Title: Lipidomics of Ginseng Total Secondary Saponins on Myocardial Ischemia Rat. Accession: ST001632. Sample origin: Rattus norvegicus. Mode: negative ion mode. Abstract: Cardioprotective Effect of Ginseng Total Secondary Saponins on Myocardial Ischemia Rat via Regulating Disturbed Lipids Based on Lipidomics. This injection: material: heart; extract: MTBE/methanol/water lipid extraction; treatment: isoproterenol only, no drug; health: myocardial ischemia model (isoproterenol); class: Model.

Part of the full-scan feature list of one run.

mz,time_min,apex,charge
710.586,13.86,1.4e3,-
832.609,13.88,4.8e3,-
774.623,13.88,4.0e3,-
788.545,13.88,2.4e3,-
740.525,13.88,1.7e3,-
890.685,13.90,7.5e3,1
1046.774,13.90,3.9e3,-
791.622,13.90,2.4e3,-
872.563,13.90,1.2e3,-
923.585,13.92,2.2e3,-
918.494,13.92,1.6e3,-
878.516,13.92,1.3e3,-
916.702,13.94,9.4e3,1
829.558,13.94,6.0e3,1
762.510,13.94,3.3e3,1
966.661,13.94,2.4e3,-
1165.768,13.94,1.7e3,-
1009.750,13.95,1.4e4,1
805.409,13.95,4.2e3,1
817.651,13.95,3.6e3,-
413.279,13.95,1.0e3,-
682.636,13.97,4.1e3,-
922.581,13.97,3.8e3,-
1163.753,13.97,2.3e3,-
850.560,13.97,2.2e3,-
792.495,13.97,2.1e3,-
1035.766,13.99,6.7e3,1
858.527,14.01,3.1e3,-
955.711,14.03,1.4e4,1
834.527,14.03,5.3e3,1
885.467,14.03,4.8e3,1
902.515,14.03,2.2e3,-
829.580,14.03,1.6e3,-
733.646,14.05,1.4e4,1
793.615,14.05,9.9e3,1
830.611,14.05,9.4e3,1
720.631,14.05,5.8e3,1
1023.699,14.05,4.5e3,-
752.594,14.05,4.4e3,-
778.597,14.05,4.1e3,1
748.627,14.05,2.9e3,-
964.625,14.05,2.1e3,-
702.621,14.06,4.3e3,-
877.695,14.06,1.9e3,-
953.456,14.06,1.9e3,-
792.541,14.06,1.9e3,-
854.665,14.06,1.7e3,-
716.523,14.06,1.7e3,-
896.637,14.08,5.4e3,1
899.583,14.08,2.5e3,-
710.623,14.08,1.9e3,-
776.542,14.08,1.8e3,-
830.496,14.08,1.2e3,-
741.526,14.08,1.1e3,-
856.598,14.10,1.9e3,-
695.618,14.10,1.7e3,-
793.559,14.10,1.3e3,-
865.487,14.10,1.2e3,-
790.584,14.10,1.0e3,-
1165.771,14.14,2.0e3,-
1102.236,14.16,2.1e3,-
696.652,14.17,9.7e3,1
828.577,14.21,3.0e3,-
742.499,14.21,2.5e3,-
849.469,14.21,2.2e3,-
764.640,14.21,1.7e3,-
902.516,14.21,1.0e3,-
725.642,14.23,6.5e3,-
776.639,14.23,3.8e3,-
985.751,14.23,3.0e3,-
698.623,14.25,5.3e3,1
1004.771,14.25,3.5e3,1
747.662,14.25,3.0e3,-
600.390,14.26,3.9e3,-
966.663,14.26,2.9e3,-
1011.766,14.28,7.9e3,1
829.558,14.28,4.9e3,-
791.490,14.28,3.5e3,-
1037.781,14.30,5.3e3,1
904.574,14.32,2.7e3,-
940.647,14.32,2.2e3,-
980.771,14.32,2.0e3,-
805.410,14.36,4.7e3,-
744.556,14.37,1.2e3,-
855.580,14.39,2.6e3,-
830.564,14.41,1.8e3,-
918.495,14.43,2.6e3,-
792.557,14.43,1.9e3,-
902.515,14.43,1.6e3,-
413.279,14.43,1.2e3,-
802.561,14.45,7.6e3,-
838.594,14.45,3.8e3,-
806.414,14.45,2.1e3,-
831.661,14.45,1.6e3,-
1187.744,14.45,9.6e2,-
722.667,14.48,1.1e4,1
894.548,14.48,2.5e3,-
967.665,14.48,1.6e3,-
859.530,14.48,1.4e3,-
870.550,14.50,2.2e3,-
836.566,14.50,1.3e3,-
837.481,14.52,1.0e3,-
899.584,14.54,2.3e3,-
736.480,14.54,1.7e3,-
829.580,14.59,1.6e3,-
790.582,14.59,1.1e3,-
941.640,14.61,1.2e3,-
1013.782,14.65,5.5e3,1
922.580,14.67,3.6e3,-
1173.294,14.68,7.7e3,1
1039.797,14.68,2.6e3,-
1176.253,14.70,1.0e3,-
923.584,14.74,1.7e3,-
902.514,14.81,1.7e3,-
859.693,14.81,9.1e2,-
886.471,14.83,2.2e3,-
723.476,14.83,1.4e3,-
778.559,14.90,2.0e3,-
803.565,14.92,2.5e3,-
870.548,14.92,1.5e3,-
743.542,14.96,1.8e3,-
835.529,14.96,1.1e3,-
677.496,14.98,2.5e3,-
830.561,14.99,2.0e3,-
854.578,15.01,9.6e3,1
723.980,15.01,5.0e3,-
805.409,15.03,7.0e3,-
940.644,15.03,3.4e3,-
725.508,15.03,1.8e3,-
966.661,15.05,4.2e3,1
723.478,15.07,4.8e3,1
918.494,15.07,2.9e3,-
939.641,15.10,5.9e3,-
806.412,15.10,2.6e3,-
828.578,15.10,1.6e3,-
426.788,15.10,1.1e3,-
828.553,15.12,1.2e4,1
741.495,15.12,1.1e4,-
413.278,15.14,1.7e3,-
736.479,15.16,3.0e3,-
875.597,15.16,2.1e3,-
835.531,15.21,1.3e3,-
894.546,15.23,1.3e3,-
870.547,15.27,1.4e3,-
738.507,15.29,1.6e3,-
778.560,15.32,1.2e3,-
885.467,15.34,3.8e3,-
1185.738,15.36,2.2e3,-
834.526,15.38,2.7e3,1
764.522,15.39,1.2e3,-
677.497,15.43,2.0e3,-
832.608,15.45,2.1e3,-
742.498,15.47,2.7e3,-
804.745,15.56,6.4e3,1
940.645,15.56,2.4e3,-
413.279,15.56,1.5e3,-
716.474,15.61,5.0e3,-
831.762,15.61,1.4e3,-
828.554,15.63,8.4e3,-
939.642,15.63,3.9e3,-
966.661,15.63,2.8e3,-
600.390,15.63,2.4e3,-
918.494,15.65,3.0e3,-
875.598,15.65,1.9e3,-
805.409,15.67,5.0e3,1
736.480,15.67,2.6e3,-
829.558,15.69,4.7e3,-
791.490,15.69,2.7e3,-
803.563,15.69,2.2e3,-
923.506,15.70,1.9e3,-
836.563,15.72,8.7e2,-
810.527,15.83,1.9e3,-
922.581,15.85,1.8e3,-
858.528,15.87,1.7e3,-
878.593,15.89,1.9e3,-
849.468,15.90,1.3e3,-
886.470,15.92,1.7e3,-
926.515,15.98,1.6e3,-
677.497,15.98,1.6e3,-
836.566,16.01,1.2e3,-
836.547,16.03,6.7e2,-
939.643,16.07,4.7e3,1
742.498,16.07,1.8e3,-
724.482,16.09,1.7e3,-
791.490,16.11,3.6e3,-
600.390,16.11,2.7e3,-
1185.738,16.11,1.1e3,-
805.580,16.14,1.8e3,-
832.777,16.18,5.3e3,1
966.663,16.21,2.0e3,-
725.509,16.23,2.0e3,-
837.481,16.23,1.3e3,-
805.410,16.27,4.9e3,1
723.477,16.27,1.7e3,-
858.528,16.34,1.3e3,-
418.293,16.41,8.9e2,-
898.581,16.43,1.1e3,-
791.543,16.56,1.9e3,-
725.510,16.56,1.7e3,-
922.582,16.56,1.2e3,-
677.497,16.60,2.2e3,-
922.580,16.69,1.1e3,-
762.513,16.74,2.1e3,-
600.390,16.74,2.0e3,-
912.841,16.74,1.7e3,-
742.499,16.76,1.8e3,-
941.638,16.78,1.2e3,-
966.662,16.82,2.2e3,-
806.414,16.82,1.9e3,-
875.600,16.82,1.2e3,-
716.474,16.83,4.8e3,-
849.565,16.83,1.4e3,-
829.558,16.85,3.7e3,-
918.495,16.85,2.8e3,-
860.809,16.85,2.2e3,-
854.580,16.87,6.3e3,1
791.543,16.87,1.2e3,-
736.481,16.91,2.7e3,-
828.554,16.93,7.8e3,-
805.410,16.93,5.4e3,-
828.570,16.94,2.7e3,-
804.578,16.94,1.9e3,-
677.497,16.94,1.8e3,-
855.598,16.98,1.7e3,-
418.293,17.05,1.1e3,-
951.682,17.14,1.4e3,-
885.468,17.22,1.9e3,-
855.597,17.27,1.4e3,-
677.498,17.31,1.5e3,-
836.564,17.31,1.0e3,-
905.578,17.34,1.3e3,-
919.501,17.42,1.6e3,-
855.583,17.44,2.1e3,-
966.663,17.51,3.2e3,-
413.279,17.51,1.5e3,-
914.857,17.53,4.9e3,1
742.540,17.53,1.9e3,-
791.491,17.56,3.0e3,-
736.481,17.58,2.4e3,-
940.873,17.58,2.0e3,-
918.496,17.60,3.2e3,-
888.840,17.60,2.6e3,1
806.414,17.60,2.3e3,-
762.514,17.60,2.2e3,-
742.500,17.62,2.2e3,-
864.489,17.73,1.8e3,-
677.497,17.74,2.4e3,-
418.294,17.84,1.5e3,-
849.565,18.04,1.6e3,-
966.663,18.09,2.2e3,-
677.498,18.20,2.0e3,-
855.585,18.29,1.9e3,-
942.887,18.38,1.9e3,-
736.481,18.42,2.8e3,-
725.510,18.64,2.0e3,-
830.594,18.64,1.3e3,-
849.564,18.73,1.7e3,-
677.498,18.75,1.7e3,-
762.515,18.82,1.6e3,-
826.539,18.93,1.1e3,-
792.494,18.97,1.6e3,-
677.498,19.08,1.8e3,-
905.578,19.20,1.7e3,-
725.511,19.22,2.1e3,-
904.576,19.28,3.1e3,-
855.584,19.35,2.2e3,-
837.481,19.44,9.7e2,-
855.584,19.62,2.2e3,-
725.509,19.75,2.2e3,-
677.498,19.80,2.0e3,-
905.579,19.86,1.3e3,-
966.663,19.95,2.7e3,-
792.494,20.08,1.0e3,-
725.510,20.10,1.8e3,-
418.293,20.19,1.2e3,-
855.584,20.22,2.0e3,-
742.499,20.22,1.9e3,-
806.414,20.37,2.5e3,-
677.497,20.37,1.4e3,-
849.566,20.51,2.1e3,-
418.293,20.68,8.3e2,-
725.510,20.97,1.7e3,-
600.390,20.99,2.0e3,-
836.567,21.26,1.3e3,-
855.584,21.28,2.0e3,-
600.390,21.30,2.0e3,-
806.413,21.32,2.0e3,-
849.566,21.66,2.0e3,-
762.514,21.66,1.6e3,-
677.498,21.79,2.2e3,-
806.414,21.86,2.1e3,-
413.279,21.86,1.1e3,-
418.294,21.90,1.3e3,-
828.570,21.92,2.0e3,-
855.584,21.94,3.0e3,-
967.664,21.97,1.7e3,-
677.497,22.26,1.7e3,-
828.570,22.28,2.3e3,-
725.510,22.28,2.0e3,-
836.567,22.41,1.6e3,-
966.663,22.46,2.4e3,1
905.579,22.46,1.8e3,-
855.584,22.70,1.7e3,-
951.678,22.70,1.1e3,-
418.294,22.72,1.4e3,-
742.500,22.76,1.3e3,-
905.579,22.76,1.3e3,-
600.390,22.87,9.6e2,-
742.500,23.03,1.6e3,-
951.679,23.08,1.6e3,-
677.498,23.10,2.0e3,-
413.279,23.23,1.0e3,-
905.578,23.27,1.8e3,-
725.509,23.36,2.1e3,-
855.584,23.58,2.1e3,-
951.680,23.61,1.2e3,-
600.391,23.79,9.8e2,-
413.279,23.87,1.1e3,-
